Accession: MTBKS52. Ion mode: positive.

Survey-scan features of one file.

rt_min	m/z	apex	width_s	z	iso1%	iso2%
0.73	524.902	9.3e1	4	-	-	-
0.78	542.727	5.6e2	3	-	-	-
0.78	458.766	4.8e2	3	-	-	-
0.78	526.754	2.9e2	2	-	-	-
0.78	460.766	2.4e2	3	-	-	-
0.79	632.648	2.9e2	3	-	-	-
0.79	718.605	2.0e2	2	-	-	-
0.79	634.647	2.0e2	3	-	-	-
0.79	700.628	2.0e2	2	-	-	-
0.79	291.853	1.4e2	3	-	-	-
0.80	290.844	2.7e3	3	-	-	-
0.80	206.880	1.7e3	3	-	-	-
0.80	122.923	1.1e3	4	-	-	-
0.80	292.847	9.1e2	3	-	-	-
0.80	208.886	4.9e2	3	-	-	-
0.80	124.924	2.2e2	3	-	-	-
0.80	706.593	1.2e2	2	-	-	-
0.80	538.671	1.0e2	2	-	-	-
0.81	251.032	2.9e2	2	-	-	-
0.82	204.872	2.3e2	3	-	-	-
0.83	185.032	1.0e3	2	-	-	-
0.83	175.118	4.8e2	2	-	-	-
0.83	105.113	1.2e2	3	-	-	-
0.84	184.075	1.2e2	3	-	-	-
0.84	446.764	1.2e2	3	-	-	-
0.84	348.777	1.1e2	3	-	-	-
0.85	258.112	2.0e2	3	-	-	-
0.85	134.046	1.0e2	14	-	-	-
0.85	305.136	9.7e1	4	-	-	-
0.85	148.056	6.5e2	4	-	-	-
0.85	147.075	5.1e2	4	-	-	-
0.85	102.055	1.9e2	4	-	-	-
0.86	104.069	2.4e2	2	-	-	-
0.86	215.018	2.0e2	2	-	-	-
0.87	219.027	2.1e2	4	-	-	-
0.89	455.110	1.5e3	3	-	-	-
0.89	138.053	4.0e2	3	-	-	-
0.91	293.059	1.1e3	3	-	-	-
0.92	490.175	5.0e2	6	-	-	-
0.92	148.060	3.6e2	6	-	-	-
0.92	276.118	3.5e2	3	-	-	-
0.92	145.050	2.0e2	4	-	-	-
0.92	505.172	1.8e2	2	-	-	-
0.92	277.107	1.4e2	2	-	-	-
0.92	487.159	1.2e2	2	-	-	-
0.92	649.183	1.2e2	3	-	-	-
0.92	527.145	1.0e2	4	-	-	-
0.93	348.066	1.1e3	3	-	-	-
0.93	543.128	1.1e3	3	1	18	14
0.93	325.110	6.4e2	3	-	-	-
0.93	335.062	4.6e2	3	-	-	-
0.93	343.122	3.3e2	3	-	-	-
0.93	127.038	3.0e2	3	-	-	-
0.93	116.070	2.4e2	3	-	-	-
0.93	123.055	1.8e2	2	-	-	-
0.93	349.074	1.7e2	3	-	-	-
0.93	163.062	1.2e2	3	-	-	-
0.94	261.041	1.1e2	4	-	-	-
0.95	381.061	3.7e3	11	-	-	-
0.95	382.079	9.7e2	9	-	-	-
0.95	383.078	7.3e2	10	1	15	-
0.95	723.190	6.3e2	3	1	30	18
0.95	365.103	5.1e2	9	1	18	-
0.95	1065.301	2.5e2	4	1	45	-
0.95	476.162	1.5e2	5	-	-	-
0.95	1407.432	1.4e2	3	-	-	-
0.95	707.207	1.3e2	5	-	-	-
0.95	366.114	9.4e1	4	-	-	-
0.95	1749.524	9.0e1	3	-	-	-
0.96	263.015	4.9e2	10	1	10	-
0.96	460.204	3.7e2	5	1	26	-
0.96	613.151	1.0e2	5	-	-	-
0.96	797.128	1.1e2	7	-	-	-
0.96	1543.350	8.7e1	4	-	-	-
0.97	118.085	2.6e2	4	-	-	-
0.98	242.989	4.6e2	3	-	-	-
0.98	623.055	1.4e2	4	-	-	-
0.99	277.032	2.4e2	7	-	-	-
1.01	517.007	1.7e2	9	1	17	-
1.32	118.085	2.5e2	3	1	8	-
1.32	460.203	1.0e2	3	-	-	-
1.32	152.058	8.8e1	4	-	-	-
1.33	348.062	1.3e3	3	-	-	-
1.33	484.111	2.8e2	3	1	20	-
1.33	349.070	2.5e2	2	-	-	-
1.33	277.032	1.4e2	7	-	-	-
1.33	219.100	1.2e2	2	-	-	-
1.34	364.062	9.9e1	4	-	-	-
1.42	150.058	1.9e2	6	-	-	-
1.43	133.033	1.3e2	6	-	-	-
1.50	169.012	2.3e2	4	1	7	-
1.52	129.018	1.8e2	5	-	-	-
1.52	139.002	1.7e2	5	-	-	-
1.52	437.971	1.5e2	3	-	-	-
1.53	393.985	2.0e2	5	-	-	-
1.55	337.087	2.3e2	4	2	31	-
1.80	123.042	4.6e2	6	1	11	-
1.83	643.165	7.2e2	3	1	26	-
1.83	322.587	2.0e2	3	2	61	-
1.83	130.051	1.4e2	4	-	-	-
1.84	332.132	3.3e2	3	-	-	-
1.86	229.156	1.1e2	7	-	-	-
1.86	113.035	9.5e1	4	-	-	-
1.89	613.153	9.2e2	3	1	26	16
1.89	182.077	6.5e2	5	-	-	-
1.89	307.583	2.0e2	4	-	-	-
1.89	101.023	1.7e2	6	-	-	-
1.89	183.084	9.7e1	5	-	-	-
1.89	165.052	4.9e2	12	-	-	-
1.89	136.075	2.8e2	5	1	13	-
1.89	484.115	2.4e2	3	1	20	-
1.89	308.083	1.7e2	4	-	-	-
1.89	666.070	9.4e1	3	1	53	-
1.89	147.045	9.0e1	4	-	-	-
1.90	346.055	1.9e2	3	-	-	-
1.90	407.996	1.0e2	4	-	-	-
1.96	132.098	4.5e2	3	-	-	-
1.96	348.069	3.8e2	4	-	-	-
1.99	136.060	5.2e2	3	-	-	-
1.99	269.109	5.0e2	3	-	-	-
2.06	152.057	1.8e2	4	-	-	-
2.06	284.101	9.2e1	4	-	-	-
2.12	334.162	1.5e2	3	-	-	-
2.17	229.153	1.5e2	3	-	-	-
2.19	261.144	1.2e2	3	-	-	-
2.55	120.073	7.6e2	2	-	-	-
2.55	167.091	1.9e2	2	-	-	-
2.55	121.086	1.6e2	3	-	-	-
2.65	384.117	1.5e2	3	1	27	-
2.66	203.140	1.2e2	3	-	-	-
2.72	220.117	3.9e2	5	1	21	-
2.72	404.153	1.4e2	6	-	-	-
2.74	219.133	3.1e2	4	-	-	-
2.78	404.149	1.5e2	4	-	-	-
2.85	203.140	1.5e2	4	-	-	-
2.86	233.150	1.8e2	3	-	-	-
2.93	474.169	9.1e2	3	1	28	-
3.10	229.153	1.1e2	2	-	-	-
3.10	253.118	9.0e1	3	-	-	-
3.11	235.144	2.4e2	2	-	-	-
3.13	229.155	1.1e2	6	-	-	-
3.15	448.189	1.1e3	3	1	25	4
3.21	205.095	4.3e2	3	-	-	-
3.21	189.073	1.4e2	3	-	-	-
3.24	307.170	2.1e2	4	1	18	10
3.27	561.237	3.9e2	3	1	27	-
3.30	359.228	1.3e2	3	-	-	-
3.32	338.085	5.7e2	3	-	-	-
3.32	339.095	9.7e1	3	-	-	-
3.35	757.210	1.0e2	3	-	-	-
3.36	231.170	3.1e2	3	-	-	-
3.38	599.157	1.1e2	2	1	24	-
3.38	581.142	8.7e1	4	-	-	-
3.48	787.220	8.9e1	4	-	-	-
3.53	611.158	2.1e2	4	1	28	-
3.55	347.131	1.0e2	2	-	-	-
3.56	117.091	9.5e1	2	-	-	-
3.57	279.138	9.6e1	3	-	-	-
3.61	582.148	2.2e3	3	1	25	6
3.61	1161.284	3.1e2	3	1	56	23
3.62	580.138	1.9e2	4	-	-	-
3.62	613.130	1.2e2	5	1	37	-
3.63	581.132	5.5e3	4	-	-	-
3.63	563.131	1.3e2	4	-	-	-
3.63	579.130	1.2e2	4	-	-	-
3.64	438.189	1.9e2	3	-	-	-
3.67	177.056	2.0e2	4	1	13	-
3.68	449.107	2.3e2	3	1	26	-
3.68	467.116	2.2e2	4	-	-	-
3.71	655.182	2.6e2	4	-	-	-
3.73	581.143	1.5e3	3	-	-	-
3.73	437.203	1.1e2	3	-	-	-
3.77	408.178	2.6e2	3	-	-	-
3.79	595.160	2.1e2	3	1	38	-
3.79	265.156	1.1e2	3	-	-	-
3.81	581.110	7.3e3	5	-	-	-
3.81	582.149	4.2e3	7	1	22	5
3.81	1741.422	4.6e2	4	1	81	40
3.81	1214.193	1.1e2	7	1	115	-
3.81	581.715	1.0e2	4	-	-	-
3.81	1161.286	4.7e2	6	1	57	22
3.81	563.135	3.1e2	7	1	31	-
3.82	580.135	2.9e2	7	-	-	-
3.82	579.129	2.5e2	7	-	-	-
3.82	1215.196	1.1e2	4	-	-	-
3.82	597.141	8.8e1	6	-	-	-
3.85	613.136	2.0e2	7	-	-	-
3.85	406.165	1.2e2	12	1	22	-
3.85	608.101	9.4e1	6	2	59	-
3.86	408.177	3.2e2	3	1	20	-
3.87	245.185	2.8e2	2	-	-	-
3.89	1145.290	1.5e2	2	-	-	-
3.90	566.153	2.0e3	3	1	24	5
3.90	547.143	2.1e2	3	-	-	-
3.91	233.084	1.1e2	2	-	-	-
3.92	209.153	8.9e1	3	-	-	-
3.93	1274.219	1.4e2	3	1	82	-
3.94	612.161	4.3e3	3	1	23	4
3.94	449.105	5.1e2	3	1	25	-
3.94	1221.309	3.7e2	3	1	62	-
3.94	610.148	3.1e2	4	-	-	-
3.94	643.146	1.7e2	5	1	31	-
3.94	1831.463	1.4e2	2	-	-	-
3.94	611.741	8.9e1	3	-	-	-
3.95	664.070	1.6e2	3	-	-	-
3.95	665.074	1.4e2	5	1	33	-
3.98	727.201	1.8e2	3	-	-	-
3.98	757.216	1.3e2	3	1	38	-
3.99	566.155	3.9e2	3	-	-	-
3.99	422.159	2.1e2	4	1	20	-
4.01	595.160	3.4e2	3	1	33	11
4.03	337.045	1.4e3	3	-	-	-
4.03	338.057	3.3e2	5	-	-	-
4.03	355.065	2.9e2	4	1	23	-
4.03	610.256	1.0e2	3	-	-	-
4.04	652.803	2.0e2	2	2	70	-
4.06	245.187	2.5e2	3	-	-	-
4.07	1182.207	1.2e2	2	1	98	-
4.08	565.112	6.9e3	3	-	-	-
4.08	566.152	4.2e3	5	1	21	4
4.08	547.140	5.0e2	4	1	30	-
4.08	1693.444	4.1e2	3	1	90	43
4.08	1129.297	3.7e2	3	1	59	20
4.08	565.713	1.4e2	3	-	-	-
4.09	727.201	1.1e2	3	-	-	-
4.10	340.071	4.6e2	4	1	23	-
4.10	957.141	8.7e1	4	-	-	-
4.12	322.174	9.2e1	2	-	-	-
4.13	450.107	8.4e2	3	1	25	-
4.13	431.093	1.1e2	3	-	-	-
4.14	449.091	3.1e3	2	-	-	-
4.14	448.098	1.5e2	3	-	-	-
4.18	339.070	3.7e2	4	-	-	-
4.18	547.139	3.5e2	4	1	28	-
4.18	1182.203	8.8e1	3	1	106	-
4.25	236.181	4.8e2	4	-	-	-
4.26	611.154	1.1e2	6	-	-	-
4.30	596.164	4.5e3	4	1	22	4
4.30	649.082	1.6e2	4	1	34	34
4.30	595.740	1.2e2	3	-	-	-
4.30	433.109	6.6e2	4	1	24	6
4.30	1243.235	1.5e2	4	1	58	31
4.31	648.075	2.2e2	4	-	-	-
4.36	480.217	9.7e2	3	1	26	-
4.36	579.165	4.3e2	3	1	28	15
4.37	741.195	9.7e1	4	-	-	-
4.40	758.193	4.3e3	3	-	-	-
4.40	565.151	3.7e2	3	-	-	-
4.40	756.192	1.1e2	3	-	-	-
4.41	760.207	2.3e2	3	-	-	-
4.43	625.137	8.7e3	2	-	-	-
4.43	787.195	8.1e3	3	1	34	9
4.43	626.175	4.2e3	4	1	22	5
4.43	482.235	4.1e2	3	1	29	-
4.43	463.120	3.1e2	4	1	32	-
4.44	678.086	1.2e2	3	-	-	-
4.44	679.087	1.1e2	4	-	-	-
4.44	1411.370	9.7e1	3	-	-	-
4.45	679.094	1.2e2	4	-	-	-
4.46	535.141	8.8e2	3	1	31	-
4.47	481.222	2.2e2	3	-	-	-
4.49	736.738	1.0e2	3	3	119	-
4.52	801.215	1.6e2	3	1	39	-
4.53	653.133	1.6e2	3	1	32	-
4.54	683.140	1.2e3	3	1	34	9
4.55	279.169	8.9e1	3	-	-	-
4.56	158.962	8.7e1	18	-	-	-
4.57	433.108	9.2e2	3	1	24	-
4.57	434.118	2.2e2	3	-	-	-
4.59	757.196	2.8e2	4	1	42	-
4.60	579.167	2.5e2	3	1	32	-
4.63	347.168	1.1e2	2	1	16	-
4.66	503.186	7.6e2	3	1	31	-
4.66	339.072	2.6e2	4	-	-	-
4.66	341.139	2.1e2	3	-	-	-
4.66	669.163	1.6e2	3	-	-	-
4.67	311.127	2.5e2	3	-	-	-
4.67	593.145	2.2e2	4	1	25	-
4.67	323.127	1.6e2	3	-	-	-
4.68	757.192	1.1e3	3	1	36	11
4.68	609.179	9.5e1	5	-	-	-
4.69	787.200	3.1e2	4	1	42	-
4.70	147.043	1.6e2	3	-	-	-
4.70	595.165	1.3e2	10	-	-	-
4.73	463.118	8.7e2	3	-	-	-
4.74	450.111	1.8e2	3	-	-	-
4.76	655.183	2.5e2	3	1	25	-
4.77	339.078	1.6e2	3	-	-	-
4.78	479.117	2.6e2	3	-	-	-
4.79	321.061	1.6e2	4	1	17	-
4.85	855.135	1.0e2	3	1	36	-
4.85	802.221	4.1e3	3	1	24	-
4.86	1293.347	2.9e2	2	1	71	-
4.87	741.194	5.9e3	4	1	34	9
4.88	493.119	3.9e3	4	-	-	-
4.88	331.064	2.9e3	3	-	-	-
4.88	494.129	1.3e3	4	-	-	-
4.88	332.082	9.2e2	4	-	-	-
4.88	495.139	3.4e2	4	-	-	-
4.88	333.091	1.9e2	4	-	-	-
4.88	1233.321	1.7e2	3	1	74	26
4.89	771.182	1.1e4	2	-	-	-
4.89	772.209	4.7e3	4	1	22	5
4.89	1263.333	4.9e2	3	1	69	27
4.89	1541.417	9.8e1	4	1	75	-
4.90	825.128	9.4e1	6	-	-	-
4.90	824.118	9.7e1	3	-	-	-
4.92	655.184	4.9e2	3	1	32	10
4.92	347.076	1.6e2	3	-	-	-
4.94	301.069	6.3e2	3	1	18	-
4.94	463.121	3.9e2	3	-	-	-
4.96	515.152	4.4e2	4	1	30	-
4.98	579.166	9.9e1	3	-	-	-
5.01	659.196	1.5e2	3	-	-	-
5.01	671.184	1.0e2	4	-	-	-
5.01	700.178	1.0e2	3	-	-	-
5.03	569.313	1.3e2	3	2	77	-
5.04	639.184	3.1e3	3	1	31	8
5.06	701.166	9.9e1	4	1	39	-
5.07	609.175	3.4e2	4	-	-	-
5.09	689.201	7.6e2	3	1	38	-
5.10	527.152	1.7e2	4	-	-	-
5.11	577.149	7.4e2	3	1	30	7
5.11	447.182	9.3e1	4	-	-	-
5.12	625.171	6.8e2	3	1	31	-
5.14	741.196	1.4e3	3	-	-	-
5.14	317.028	2.4e2	4	-	-	-
5.14	743.204	1.6e2	3	-	-	-
5.16	801.217	3.9e2	3	1	35	-
5.16	569.179	1.3e2	3	-	-	-
5.17	802.215	1.4e2	4	-	-	-
5.18	771.206	1.4e3	4	1	38	11
5.18	588.320	1.1e2	3	-	-	-
5.23	659.191	1.9e2	3	1	39	-
5.24	331.082	1.9e2	3	-	-	-
5.26	353.086	3.9e2	4	1	24	-
5.26	719.214	1.4e2	3	-	-	-
5.27	859.184	7.2e2	3	1	42	12
5.30	985.253	2.1e3	3	1	47	15
5.30	494.125	1.9e3	4	-	-	-
5.30	1038.167	1.1e2	4	-	-	-
5.31	495.139	4.5e2	4	-	-	-
5.31	331.080	1.8e2	4	-	-	-
5.31	522.245	8.8e1	6	-	-	-
5.32	689.201	7.9e2	4	1	35	10
5.32	492.131	1.3e2	5	-	-	-
5.32	829.171	9.2e1	7	-	-	-
5.33	527.153	1.8e2	3	-	-	-
5.33	955.249	9.1e1	4	1	52	-
5.34	463.120	6.8e2	4	1	27	-
5.34	214.178	4.0e2	3	1	14	-
5.34	829.184	1.0e2	5	-	-	-
5.35	191.142	9.3e1	3	-	-	-
5.48	158.962	1.1e2	21	-	-	-
5.48	659.191	1.0e2	3	-	-	-
5.51	744.206	2.4e2	3	-	-	-
5.53	493.129	7.4e2	4	1	26	6
5.53	331.082	9.8e1	4	1	18	-
5.54	719.211	1.5e3	3	1	36	12
5.54	689.201	9.1e2	4	1	33	11
5.54	515.150	4.7e2	3	1	31	-
5.54	745.192	3.6e2	4	1	39	16
5.55	754.250	1.9e2	4	1	50	-
5.55	759.195	9.5e1	4	-	-	-
5.56	715.191	1.1e2	5	1	48	-
5.59	595.291	9.1e1	3	-	-	-
5.65	659.192	1.8e2	4	1	39	-
5.68	801.219	6.6e2	3	1	39	13
5.73	689.201	9.2e2	3	1	35	-
5.76	771.208	1.7e2	4	1	37	-
5.78	213.148	1.0e2	3	-	-	-
5.82	579.130	2.2e2	4	1	25	-
5.84	557.160	6.0e2	3	1	30	-
5.94	1285.616	1.0e2	4	-	-	-
6.15	689.203	1.9e2	6	1	36	16
6.24	557.160	1.5e2	3	1	35	-
6.32	179.142	1.0e2	4	-	-	-
6.33	481.315	9.8e1	4	-	-	-
6.33	430.124	1.1e2	3	-	-	-
6.41	761.224	3.6e3	4	1	34	10
6.41	557.158	1.6e3	4	1	30	8
6.41	796.259	6.7e2	4	1	39	13
6.41	801.213	2.7e2	4	-	-	-
6.41	778.225	1.3e2	3	1	62	-
6.41	1539.447	1.1e2	2	1	63	-
6.41	547.286	9.9e1	4	-	-	-
6.41	824.289	9.5e1	4	1	46	-
6.41	1579.445	9.0e1	3	1	90	-
6.43	873.171	1.8e2	5	1	53	-
6.49	729.192	1.1e2	5	-	-	-
6.50	158.963	1.3e2	62	-	-	-
6.99	599.297	1.4e2	3	-	-	-
7.00	599.306	1.3e2	3	1	42	-
7.03	497.147	1.0e2	5	1	29	-
7.09	331.075	1.2e3	4	-	-	-
7.09	332.086	2.8e2	5	1	21	-
7.12	527.151	6.1e2	4	1	33	6
7.15	364.133	2.4e2	6	-	-	-
7.16	710.363	1.9e3	4	1	69	22
7.16	275.190	1.3e3	2	-	-	-
